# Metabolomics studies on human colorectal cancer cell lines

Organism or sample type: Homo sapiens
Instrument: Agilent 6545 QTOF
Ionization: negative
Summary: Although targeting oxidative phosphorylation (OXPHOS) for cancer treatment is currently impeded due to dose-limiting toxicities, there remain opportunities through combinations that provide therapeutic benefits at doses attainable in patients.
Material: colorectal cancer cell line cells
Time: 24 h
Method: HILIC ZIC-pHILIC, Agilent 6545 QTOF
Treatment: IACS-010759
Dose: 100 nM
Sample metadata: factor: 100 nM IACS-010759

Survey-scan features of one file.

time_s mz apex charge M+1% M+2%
127 326.537 4.7e3 - - -
127 331.001 2.7e3 - - -
128 268.009 1.1e4 - - -
128 477.754 6.2e3 - - -
128 273.041 3.7e3 - - -
128 392.117 3.6e3 - - -
128 456.081 3.1e3 - - -
128 360.036 3.1e3 - - -
128 373.029 3.0e3 - - -
128 137.034 2.2e3 - - -
128 225.005 7.7e3 - - -
128 268.028 6.1e3 - - -
128 121.043 3.9e3 - - -
128 281.003 3.2e3 - - -
128 460.080 2.6e3 - - -
129 94.005 2.6e3 - - -
129 509.116 2.5e3 - - -
130 394.998 3.5e3 - - -
130 562.900 2.8e3 - - -
130 256.060 2.3e3 - - -
130 472.083 2.3e3 - - -
132 467.071 3.0e3 - - -
132 644.984 2.2e3 - - -
133 273.996 2.3e3 - - -
133 560.900 6.6e3 - - -
135 225.011 4.6e3 - - -
135 484.068 2.6e3 - - -
135 304.038 2.4e3 - - -
135 344.062 4.9e3 - - -
135 423.079 2.7e3 - - -
137 191.034 2.2e3 - - -
139 562.872 5.9e3 - - -
139 238.051 3.5e3 - - -
139 139.015 2.3e3 - - -
141 295.002 2.5e3 - - -
141 224.038 2.3e3 - - -
142 250.976 2.9e3 - - -
142 209.008 2.9e3 - - -
144 562.899 3.2e3 - - -
145 231.005 4.8e3 - - -
145 652.111 2.4e3 - - -
145 218.015 2.8e3 - - -
146 603.987 2.3e3 - - -
147 347.106 4.0e3 - - -
147 331.001 2.5e3 - - -
148 255.233 4.4e3 - - -
148 352.098 4.3e3 - - -
148 166.054 4.0e3 - - -
148 166.070 2.2e3 - - -
149 807.990 3.1e3 - - -
149 247.456 4.2e3 - - -
149 111.001 3.2e3 - - -
151 283.286 2.5e3 - - -
151 391.116 2.3e3 - - -
151 560.900 6.4e3 - - -
151 471.966 4.2e3 - - -
152 389.099 2.5e3 - - -
153 132.923 3.0e3 - - -
153 342.024 2.2e3 - - -
155 281.002 3.6e3 - - -
157 469.944 2.9e3 - - -
158 219.011 5.3e3 - - -
158 108.989 2.6e3 - - -
159 498.952 6.8e3 - - -
160 391.116 2.4e3 - - -
160 603.986 2.8e3 - - -
162 207.995 3.3e3 - - -
162 562.899 3.1e3 - - -
164 87.007 8.9e3 - - -
164 255.252 2.6e3 - - -
164 352.097 4.9e3 1 30 -
164 938.003 3.3e3 - - -
165 164.999 4.2e3 - - -
165 138.941 2.8e3 - - -
165 165.018 2.6e3 - - -
165 581.958 2.4e3 - - -
166 129.021 3.2e3 - - -
166 141.924 2.7e3 - - -
167 295.003 2.5e3 - - -
168 174.024 2.5e3 - - -
168 188.939 2.8e3 - - -
168 164.003 2.4e3 - - -
169 498.977 2.8e3 - - -
169 353.079 2.5e3 - - -
171 122.967 4.3e3 - - -
172 218.993 9.0e3 - - -
172 164.984 9.2e3 - - -
172 163.988 4.3e3 - - -
172 245.918 2.2e3 - - -
173 218.015 3.8e3 - - -
173 562.900 3.0e3 - - -
173 60.993 2.6e3 - - -
174 87.018 5.3e3 - - -
174 238.127 2.2e3 - - -
174 560.900 5.5e3 - - -
174 130.031 4.5e3 - - -
174 208.991 4.4e3 - - -
175 471.941 8.2e3 - - -
175 131.028 6.9e3 - - -
175 828.990 3.2e3 - - -
